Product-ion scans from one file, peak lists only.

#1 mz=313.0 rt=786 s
mz,intensity
126.0,10
160.0,100
313.0,3
